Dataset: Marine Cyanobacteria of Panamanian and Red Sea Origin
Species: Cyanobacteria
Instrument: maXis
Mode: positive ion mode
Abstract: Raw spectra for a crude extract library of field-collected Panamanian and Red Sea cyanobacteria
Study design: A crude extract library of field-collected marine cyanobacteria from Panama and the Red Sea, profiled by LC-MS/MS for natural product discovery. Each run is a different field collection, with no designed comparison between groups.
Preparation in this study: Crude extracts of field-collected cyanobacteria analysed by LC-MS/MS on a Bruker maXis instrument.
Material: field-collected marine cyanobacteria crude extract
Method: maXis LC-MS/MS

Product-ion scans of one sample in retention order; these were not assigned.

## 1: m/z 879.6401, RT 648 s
(378.3198, 12) (448.3105, 8) (448.8033, 6) (451.3195, 100) (452.3246, 53) (453.3283, 11) (469.3373, 16) (470.3283, 10) (877.5905, 7) (879.6375, 23)

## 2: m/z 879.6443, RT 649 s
(287.2008, 4) (377.3226, 9) (378.3238, 9) (396.3361, 4) (451.3178, 100) (452.3209, 24) (453.3263, 8) (469.3274, 16) (470.3310, 4) (879.6444, 24)

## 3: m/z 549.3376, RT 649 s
(161.0593, 12) (179.0729, 7) (183.0665, 6) (189.0546, 8) (191.0661, 6) (207.0638, 9) (225.0756, 14) (377.1908, 8) (438.2177, 6) (549.3387, 100)

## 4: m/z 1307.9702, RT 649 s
(451.3176, 100) (452.3207, 31) (453.3242, 6) (469.3279, 13) (470.3305, 6) (471.3322, 1) (879.6475, 40) (880.6483, 29) (881.6487, 8) (882.6616, 2)

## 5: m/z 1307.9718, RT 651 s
(451.3183, 100) (452.3218, 28) (453.3231, 8) (469.3281, 10) (470.3313, 3) (879.6464, 34) (880.6520, 24) (881.6556, 8) (882.6606, 1)

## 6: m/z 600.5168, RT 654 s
(252.2685, 14) (264.2671, 18) (266.2600, 15) (280.2641, 10) (282.2812, 35) (564.4968, 12) (582.5107, 100) (583.5143, 34) (584.5164, 11) (600.5220, 43)

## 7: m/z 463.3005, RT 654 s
(159.1116, 4) (190.2425, 5) (417.1952, 5) (427.3533, 5) (445.3679, 6) (461.3724, 4) (463.3047, 100)

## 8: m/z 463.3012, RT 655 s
(136.1301, 4) (207.0721, 3) (351.1774, 5) (356.1930, 3) (427.3513, 6) (445.3627, 2) (461.3087, 4) (461.3920, 2) (463.3042, 100)

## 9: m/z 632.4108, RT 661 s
(293.1719, 14) (451.4516, 15) (459.2131, 14) (503.2384, 13) (549.2798, 13) (559.2690, 100) (587.2652, 20) (619.2930, 28) (630.4074, 18) (632.4073, 13)

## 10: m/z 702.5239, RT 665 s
(133.0598, 100) (266.2130, 21) (274.2354, 26) (284.2210, 43) (302.2320, 29) (570.4745, 81) (571.4728, 29) (572.4775, 14) (666.5068, 17) (702.5253, 33)

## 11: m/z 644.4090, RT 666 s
(234.1498, 50) (280.1515, 19) (320.1441, 24) (472.2596, 39) (532.2831, 20) (534.3130, 20) (584.3856, 21) (585.3895, 29) (642.4430, 20) (644.4122, 100)

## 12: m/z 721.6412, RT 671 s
(155.0419, 21) (380.3123, 72) (460.3537, 16) (564.4526, 45) (592.4487, 18) (635.4982, 26) (663.4857, 19) (707.4803, 18) (719.4738, 16) (721.6458, 100)

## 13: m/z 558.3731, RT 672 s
(181.1218, 16) (208.1333, 13) (236.1275, 14) (334.1261, 14) (336.1421, 16) (388.2435, 13) (446.2515, 42) (448.2671, 14) (500.3652, 14) (558.3770, 100)

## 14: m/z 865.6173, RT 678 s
(99.0802, 8) (236.1414, 11) (474.3546, 11) (477.3216, 44) (477.3725, 8) (478.3260, 9) (556.5370, 10) (809.5013, 9) (863.5739, 8) (865.6213, 100)

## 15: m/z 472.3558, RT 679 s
(125.0613, 18) (135.0448, 22) (153.0542, 71) (154.0589, 9) (159.0820, 15) (171.0653, 100) (172.0624, 12) (210.1123, 10) (252.1224, 12)

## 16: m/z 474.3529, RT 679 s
(125.0590, 13) (135.0477, 9) (153.0548, 23) (171.0635, 24) (197.1141, 9) (254.1432, 10) (283.1910, 10) (305.1689, 7) (472.3416, 13) (474.3552, 100)

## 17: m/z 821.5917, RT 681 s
(153.1333, 6) (184.0748, 9) (385.2400, 6) (413.2648, 7) (429.2402, 19) (430.2403, 7) (477.3197, 10) (509.3504, 6) (707.3447, 7) (821.5969, 100)

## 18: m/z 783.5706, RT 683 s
(301.1404, 6) (391.2805, 14) (392.2863, 4) (393.2973, 100) (394.3013, 23) (395.3054, 9) (413.2643, 55) (414.2684, 18) (415.2713, 6) (779.5735, 2)

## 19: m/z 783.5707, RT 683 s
(281.1752, 4) (301.1413, 11) (391.2797, 30) (392.2830, 13) (393.2976, 100) (394.3011, 25) (395.3011, 4) (413.2653, 84) (414.2681, 28) (415.2715, 7)

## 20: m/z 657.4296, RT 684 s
(205.0872, 27) (246.1492, 36) (265.1392, 23) (268.1273, 28) (274.1402, 32) (292.1551, 32) (310.1664, 32) (321.1658, 38) (377.1855, 24) (657.4279, 100)

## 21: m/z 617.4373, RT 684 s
(459.2168, 4) (460.2255, 13) (461.2343, 12) (473.2323, 4) (505.2219, 7) (533.2549, 12) (561.2859, 100) (562.2882, 17) (575.2628, 5) (593.2744, 15)

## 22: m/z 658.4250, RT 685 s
(246.1475, 20) (256.1367, 11) (274.1426, 10) (292.1532, 18) (293.1562, 10) (426.2574, 8) (486.2896, 10) (546.3062, 9) (598.4086, 9) (658.4283, 100)

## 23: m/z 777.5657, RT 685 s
(189.0127, 2) (279.1576, 2) (301.1398, 5) (391.2814, 100) (392.2852, 14) (393.3004, 2) (413.2662, 100) (414.2696, 18) (775.5163, 3) (777.5677, 21)

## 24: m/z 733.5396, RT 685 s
(235.0699, 10) (236.1442, 14) (253.0700, 25) (271.0828, 14) (474.3786, 10) (500.3942, 30) (502.4092, 15) (730.5550, 11) (731.4861, 24) (733.5437, 100)

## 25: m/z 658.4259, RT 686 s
(219.1428, 7) (246.1487, 17) (274.1452, 10) (292.1524, 14) (374.1561, 7) (486.2820, 9) (546.3009, 8) (598.4065, 10) (599.4160, 7) (658.4296, 100)

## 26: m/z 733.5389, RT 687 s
(181.0466, 6) (235.0606, 8) (236.1495, 7) (253.0709, 18) (271.0793, 9) (383.2066, 6) (474.3780, 13) (495.3271, 5) (500.3965, 7) (733.5447, 100)

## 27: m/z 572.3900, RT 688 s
(202.1219, 8) (220.1316, 4) (248.1273, 11) (266.1396, 5) (288.1215, 5) (400.2464, 6) (460.2641, 9) (512.3730, 5) (569.4335, 3) (572.3928, 100)

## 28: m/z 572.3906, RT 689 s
(202.1233, 9) (220.1334, 5) (248.1282, 10) (288.1207, 4) (317.1702, 3) (348.1407, 4) (400.2434, 8) (460.2651, 9) (512.3722, 6) (572.3927, 100)

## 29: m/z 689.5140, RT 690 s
(151.0612, 57) (152.0606, 12) (251.2499, 5) (268.2609, 5) (393.3232, 5) (686.4538, 5) (686.6318, 5) (687.4701, 12) (687.6047, 5) (689.5165, 100)

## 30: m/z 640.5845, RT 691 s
(115.0859, 9) (205.1683, 9) (280.2980, 12) (298.3114, 20) (311.2942, 12) (312.3264, 12) (361.2023, 11) (477.3156, 25) (623.5812, 14) (640.5850, 100)

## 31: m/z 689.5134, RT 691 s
(110.0343, 6) (136.1023, 5) (150.0825, 8) (151.0604, 73) (384.2006, 6) (551.4729, 5) (686.4475, 5) (687.4562, 16) (687.6216, 9) (689.5182, 100)

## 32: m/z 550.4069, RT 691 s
(175.1105, 27) (202.1209, 46) (220.1329, 19) (230.1212, 16) (248.1284, 100) (266.1400, 45) (278.2812, 15) (378.2630, 28) (534.5220, 19) (547.4889, 16)

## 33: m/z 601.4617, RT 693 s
(151.0730, 3) (217.1185, 5) (276.1666, 5) (296.3319, 4) (322.1633, 3) (336.1812, 3) (434.2988, 3) (598.6371, 3) (599.4138, 43) (601.4642, 100)

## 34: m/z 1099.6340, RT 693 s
(313.2706, 6) (314.2773, 6) (337.1613, 3) (591.4938, 4) (621.3147, 3) (659.3557, 3) (821.4125, 4) (844.4014, 4) (1038.7148, 3) (1099.6357, 100)

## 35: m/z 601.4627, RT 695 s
(311.3036, 2) (316.7415, 2) (337.2765, 2) (359.2025, 2) (506.5647, 2) (585.4050, 2) (598.2224, 2) (599.4122, 11) (599.6389, 2) (601.4650, 100)

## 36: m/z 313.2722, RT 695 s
(119.0845, 24) (145.1000, 18) (154.0677, 24) (239.2401, 16) (243.2285, 17) (261.1886, 23) (271.2594, 28) (313.2725, 100)

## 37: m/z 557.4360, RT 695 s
(169.0931, 3) (223.0609, 3) (232.1155, 3) (241.0722, 5) (435.2481, 3) (485.2962, 3) (497.1800, 3) (543.3580, 3) (555.3882, 9) (557.4377, 100)

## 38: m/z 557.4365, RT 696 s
(93.0709, 2) (185.0851, 1) (219.0482, 1) (237.1105, 2) (241.0692, 2) (295.1250, 2) (298.1462, 2) (503.2736, 2) (555.3857, 20) (557.4379, 100)

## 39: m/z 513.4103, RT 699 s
(123.1189, 2) (139.0322, 1) (312.1920, 1) (450.2586, 1) (469.3546, 2) (473.3227, 1) (505.2078, 1) (511.3618, 10) (511.5062, 1) (513.4128, 100)

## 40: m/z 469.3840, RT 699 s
(179.1415, 8) (180.1482, 4) (195.0650, 5) (222.1589, 4) (247.1667, 3) (293.2116, 4) (350.2786, 15) (466.4953, 4) (467.3444, 3) (469.3871, 100)

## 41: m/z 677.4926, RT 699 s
(207.1098, 13) (233.0810, 11) (239.0925, 14) (279.0882, 17) (307.1872, 12) (505.2819, 10) (617.3975, 14) (674.4548, 12) (675.4594, 17) (677.4988, 100)

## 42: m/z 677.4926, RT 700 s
(217.0800, 8) (279.0837, 13) (280.0829, 8) (350.2384, 10) (505.2736, 8) (617.4095, 10) (618.3950, 9) (674.4609, 13) (675.4498, 20) (677.4958, 100)

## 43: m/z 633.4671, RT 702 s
(251.1405, 10) (269.1484, 7) (465.3374, 7) (519.2872, 7) (533.2589, 10) (577.4558, 7) (593.2700, 18) (631.4434, 10) (631.4854, 10) (633.4680, 100)

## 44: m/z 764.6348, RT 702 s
(199.0907, 11) (236.1503, 46) (498.3767, 10) (500.3935, 45) (502.4123, 11) (588.5659, 12) (760.5759, 57) (761.5967, 37) (762.6176, 35) (764.6358, 100)

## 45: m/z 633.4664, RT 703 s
(146.1200, 5) (287.1435, 5) (381.2740, 4) (533.2589, 11) (561.2733, 4) (577.4599, 10) (593.2769, 5) (614.9485, 5) (631.4315, 7) (633.4695, 100)

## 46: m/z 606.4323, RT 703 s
(131.0523, 11) (139.1023, 9) (235.1297, 17) (276.1567, 22) (304.1579, 13) (322.1638, 31) (434.2877, 18) (603.4037, 12) (604.4219, 20) (606.4366, 100)

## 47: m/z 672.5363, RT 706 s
(209.0739, 26) (210.0733, 34) (237.0762, 32) (255.2067, 31) (279.0814, 57) (611.4619, 36) (655.5208, 41) (669.5503, 31) (670.5018, 27) (672.5339, 100)

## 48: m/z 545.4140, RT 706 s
(222.0965, 8) (328.1801, 8) (347.2589, 8) (348.2567, 7) (524.5278, 5) (526.4819, 6) (543.3385, 8) (543.3851, 8) (543.4624, 6) (545.4182, 100)

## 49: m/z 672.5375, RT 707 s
(131.0776, 23) (165.0966, 21) (184.1347, 24) (237.1082, 41) (409.3100, 29) (529.3649, 26) (617.3994, 27) (655.5145, 31) (670.5280, 22) (672.5438, 100)

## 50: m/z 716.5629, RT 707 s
(146.1232, 58) (380.3162, 40) (457.3579, 42) (474.3899, 57) (475.3826, 42) (573.4139, 33) (712.6064, 43) (713.6058, 50) (714.6127, 45) (716.5601, 100)

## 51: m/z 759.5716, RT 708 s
(320.1508, 5) (397.2846, 5) (423.1976, 6) (500.3951, 6) (535.3243, 18) (647.4495, 24) (648.4470, 10) (756.5719, 11) (757.5059, 15) (759.5737, 100)

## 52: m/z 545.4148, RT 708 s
(112.0504, 5) (155.0726, 6) (199.0865, 5) (210.1827, 6) (293.1353, 8) (419.2751, 5) (526.5730, 7) (543.3884, 7) (543.4846, 5) (545.4187, 100)

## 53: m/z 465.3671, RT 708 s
(196.1330, 6) (277.1855, 7) (447.4395, 7) (463.3229, 11) (463.3824, 6) (465.3702, 100)

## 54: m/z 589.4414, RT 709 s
(156.0748, 4) (177.0898, 4) (211.0611, 5) (213.0767, 5) (479.2594, 5) (481.2783, 4) (503.2414, 13) (549.2869, 4) (587.3718, 7) (589.4442, 100)

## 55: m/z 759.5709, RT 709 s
(236.1487, 10) (237.1089, 6) (474.3746, 6) (500.3899, 10) (535.3226, 9) (536.3231, 6) (647.4445, 26) (648.4557, 11) (757.5769, 8) (759.5747, 100)

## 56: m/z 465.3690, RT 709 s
(323.2232, 7) (463.3314, 5) (463.3718, 5) (465.3700, 100)

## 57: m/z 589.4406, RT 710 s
(127.0379, 3) (193.0523, 5) (213.0756, 4) (399.2716, 3) (463.3035, 3) (479.2603, 5) (481.2836, 6) (503.2446, 3) (587.3694, 7) (589.4440, 100)

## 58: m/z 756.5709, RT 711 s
(235.0597, 26) (253.0730, 23) (496.3595, 51) (497.3605, 30) (535.3282, 30) (596.5870, 28) (647.4474, 52) (648.4440, 43) (754.6227, 23) (756.5753, 100)

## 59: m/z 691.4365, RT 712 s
(115.0845, 10) (151.0603, 13) (205.0845, 24) (223.1009, 11) (251.0915, 47) (252.0881, 10) (519.2912, 13) (631.4153, 13) (689.4772, 15) (691.4427, 100)

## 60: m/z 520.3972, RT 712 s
(149.0980, 10) (190.1244, 9) (191.1064, 12) (232.1350, 11) (250.1431, 45) (251.1441, 9) (271.1559, 9) (278.1349, 13) (296.1499, 16) (520.3986, 100)

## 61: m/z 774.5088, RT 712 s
(277.1087, 18) (295.1229, 18) (305.1340, 9) (334.1664, 23) (602.3684, 16) (662.3962, 11) (714.4896, 17) (772.4973, 24) (772.6153, 10) (774.5127, 100)

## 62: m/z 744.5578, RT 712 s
(244.2288, 21) (282.2790, 13) (306.3135, 22) (324.3261, 36) (550.5180, 38) (568.5328, 100) (569.5330, 20) (585.4328, 16) (706.6398, 18) (744.5636, 33)

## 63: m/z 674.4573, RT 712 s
(142.0572, 15) (294.1355, 16) (335.2213, 19) (336.2185, 20) (361.2236, 16) (421.2560, 33) (529.3705, 16) (672.4348, 18) (672.5385, 27) (674.4609, 100)

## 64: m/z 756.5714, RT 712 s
(165.1261, 16) (236.1505, 39) (237.1532, 15) (253.0718, 17) (478.3596, 16) (496.3637, 33) (497.3637, 26) (535.3267, 15) (647.4480, 84) (756.5750, 100)

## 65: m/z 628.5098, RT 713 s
(165.0933, 45) (264.1476, 39) (321.1726, 48) (359.2157, 42) (423.2945, 43) (485.3441, 100) (486.3461, 62) (611.4917, 41) (612.4907, 87) (628.5138, 81)

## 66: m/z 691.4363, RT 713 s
(205.0870, 13) (206.0900, 7) (233.0787, 10) (251.0899, 41) (252.0921, 7) (519.2924, 15) (631.4193, 6) (688.4739, 10) (689.4821, 7) (691.4375, 100)

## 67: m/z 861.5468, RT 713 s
(415.1744, 100) (416.1785, 21) (471.2380, 57) (472.2393, 21) (527.3000, 79) (528.3033, 29) (637.3024, 32) (693.3595, 49) (749.4251, 34) (750.4276, 36)

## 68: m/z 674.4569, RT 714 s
(136.0629, 20) (171.0590, 22) (199.0902, 18) (294.1338, 23) (295.1331, 25) (391.2874, 17) (671.4630, 16) (671.5307, 19) (672.5272, 29) (674.4574, 100)

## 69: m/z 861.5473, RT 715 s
(163.1115, 20) (415.1754, 100) (416.1788, 24) (471.2393, 62) (472.2424, 25) (527.3011, 76) (528.3031, 24) (693.3608, 31) (694.3652, 17) (749.4239, 28)

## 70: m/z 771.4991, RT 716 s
(260.1655, 13) (270.1465, 10) (306.1702, 11) (334.1628, 25) (352.1714, 11) (493.2756, 29) (519.2925, 16) (714.4968, 15) (769.5337, 10) (771.5032, 100)

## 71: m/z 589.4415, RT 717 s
(121.0996, 4) (156.0783, 3) (186.0815, 4) (211.0618, 9) (215.1784, 4) (266.2198, 4) (309.2432, 10) (570.4615, 6) (587.4665, 32) (589.4437, 100)

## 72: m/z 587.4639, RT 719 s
(95.0849, 10) (105.0696, 10) (149.1322, 12) (261.2198, 11) (309.2410, 15) (335.2592, 10) (495.4117, 10) (569.4568, 18) (570.4576, 11) (587.4682, 100)

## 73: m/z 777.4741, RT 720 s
(184.0712, 11) (334.1624, 14) (602.3679, 8) (714.4949, 17) (715.4964, 14) (773.5092, 28) (774.5109, 100) (775.5165, 80) (775.6214, 9) (777.4801, 28)

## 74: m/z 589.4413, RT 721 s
(123.1167, 8) (173.1333, 9) (199.0938, 11) (211.0591, 9) (307.2639, 8) (313.2669, 7) (569.4490, 7) (586.4941, 9) (587.4650, 34) (589.4452, 100)

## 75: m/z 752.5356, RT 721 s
(236.1480, 14) (253.0679, 12) (495.3355, 11) (496.3578, 21) (620.4893, 14) (638.5021, 11) (735.5164, 20) (750.5098, 11) (750.5912, 15) (752.5422, 100)

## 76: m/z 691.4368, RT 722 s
(205.0857, 17) (233.0798, 21) (251.0914, 45) (252.0950, 10) (308.1504, 11) (516.3259, 10) (628.4535, 13) (688.4769, 74) (689.4791, 56) (691.4370, 100)

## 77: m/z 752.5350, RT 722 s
(181.0493, 15) (253.0657, 22) (495.3283, 28) (620.4930, 14) (621.4854, 15) (663.5250, 14) (735.5147, 16) (749.4951, 14) (749.6790, 14) (752.5391, 100)

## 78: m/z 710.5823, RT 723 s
(236.1498, 23) (238.2146, 9) (248.2027, 10) (456.3693, 14) (472.3626, 26) (474.3789, 54) (475.3818, 22) (694.5359, 32) (695.5371, 10) (710.5925, 100)

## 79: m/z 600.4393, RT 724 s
(133.0641, 17) (161.0597, 46) (179.0694, 43) (207.0653, 36) (225.0760, 100) (299.1484, 30) (411.2756, 47) (433.2552, 33) (490.3148, 19) (545.3798, 23)

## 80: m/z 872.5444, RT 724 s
(326.1714, 15) (344.1858, 16) (372.1826, 11) (390.1908, 13) (463.2946, 10) (708.6355, 12) (812.5298, 27) (813.5394, 19) (869.5865, 12) (872.5490, 100)

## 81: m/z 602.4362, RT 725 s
(161.0600, 26) (179.0690, 42) (189.0552, 21) (207.0659, 49) (225.0763, 100) (411.2732, 23) (433.2575, 38) (493.2775, 25) (545.3823, 40) (602.4399, 67)

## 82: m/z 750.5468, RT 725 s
(495.3380, 6) (496.3739, 8) (524.3296, 4) (620.4900, 4) (709.3804, 5) (732.5109, 4) (735.5062, 5) (748.5347, 7) (748.5956, 5) (750.5494, 100)

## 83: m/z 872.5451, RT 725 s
(298.1822, 20) (326.1803, 27) (344.1866, 18) (372.1798, 14) (390.1887, 35) (391.1904, 12) (593.2725, 12) (812.5344, 16) (813.5544, 16) (872.5543, 100)

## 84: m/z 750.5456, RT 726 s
(181.0510, 2) (236.1490, 2) (251.0897, 2) (253.0714, 3) (495.3275, 4) (496.3248, 4) (608.4030, 2) (747.5159, 3) (748.6016, 3) (750.5496, 100)

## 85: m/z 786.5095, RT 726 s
(300.1614, 10) (318.1720, 7) (328.1549, 10) (346.1651, 15) (347.1720, 6) (614.3640, 7) (726.4910, 13) (727.4966, 7) (728.5208, 10) (786.5126, 100)

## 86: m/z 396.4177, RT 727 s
(96.0921, 7) (109.0999, 6) (347.3310, 7) (379.3277, 4) (396.4202, 100)

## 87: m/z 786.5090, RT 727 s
(282.1495, 7) (300.1598, 14) (318.1703, 17) (346.1665, 36) (347.1675, 9) (364.1749, 6) (554.3505, 6) (726.4921, 15) (727.5081, 7) (786.5120, 100)

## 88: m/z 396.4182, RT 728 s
(116.1093, 5) (159.1626, 5) (228.2319, 3) (242.2568, 5) (282.3219, 5) (396.4216, 100)

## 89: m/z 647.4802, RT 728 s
(109.1033, 7) (165.1280, 6) (226.0892, 7) (262.1367, 7) (393.3676, 6) (467.7020, 7) (504.3369, 6) (532.2526, 7) (645.4959, 15) (647.4875, 100)

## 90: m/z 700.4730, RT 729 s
(228.1409, 8) (246.1472, 8) (256.1297, 11) (257.1389, 7) (320.1503, 18) (416.2060, 7) (588.3502, 7) (640.4526, 18) (698.6005, 11) (700.4766, 100)

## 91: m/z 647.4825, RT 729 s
(135.0813, 11) (214.1199, 7) (346.2708, 9) (381.1900, 5) (391.9216, 7) (644.4774, 7) (644.5727, 5) (644.6174, 6) (645.3770, 12) (647.4854, 100)

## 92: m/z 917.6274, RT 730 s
(351.1066, 10) (637.3011, 16) (750.5487, 11) (751.5434, 14) (857.6216, 10) (858.6139, 9) (914.6733, 28) (915.5972, 21) (915.6622, 22) (917.6305, 100)

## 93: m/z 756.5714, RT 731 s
(181.0499, 11) (253.0707, 25) (383.2085, 9) (423.2006, 9) (495.3340, 14) (496.3606, 13) (535.3212, 24) (647.4484, 100) (648.4537, 31) (753.6337, 8)

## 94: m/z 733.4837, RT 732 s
(181.0481, 14) (236.1486, 42) (253.0713, 19) (271.0794, 18) (383.2083, 19) (474.3796, 100) (475.3803, 18) (480.3693, 25) (498.3780, 41) (733.4893, 77)

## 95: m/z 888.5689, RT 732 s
(531.2333, 27) (548.2451, 17) (549.2566, 33) (608.2582, 33) (609.2704, 100) (610.2695, 34) (611.2781, 17) (885.6647, 21) (886.6758, 17) (888.5703, 53)

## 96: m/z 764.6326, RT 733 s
(236.1504, 28) (364.1722, 15) (498.3768, 22) (500.3949, 27) (501.3943, 20) (760.5778, 100) (761.5756, 58) (762.5922, 49) (762.6144, 51) (764.6345, 54)

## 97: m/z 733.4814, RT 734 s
(144.0987, 18) (236.1507, 68) (253.0716, 21) (271.0811, 18) (383.2068, 27) (472.3626, 24) (474.3801, 100) (475.3825, 34) (498.3759, 46) (733.4857, 49)

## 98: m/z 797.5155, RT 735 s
(159.1147, 7) (247.0563, 6) (335.2507, 6) (519.2935, 42) (520.2877, 12) (780.6270, 6) (793.5240, 6) (794.6447, 6) (795.5565, 12) (797.5181, 100)

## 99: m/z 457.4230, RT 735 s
(111.1150, 16) (121.1026, 17) (265.2472, 16) (291.2724, 16) (351.3226, 15) (357.3513, 26) (375.3627, 100) (376.3629, 28) (395.3905, 23) (421.4043, 45)

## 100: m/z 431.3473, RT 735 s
(149.0202, 6) (429.3203, 5) (431.3502, 100)
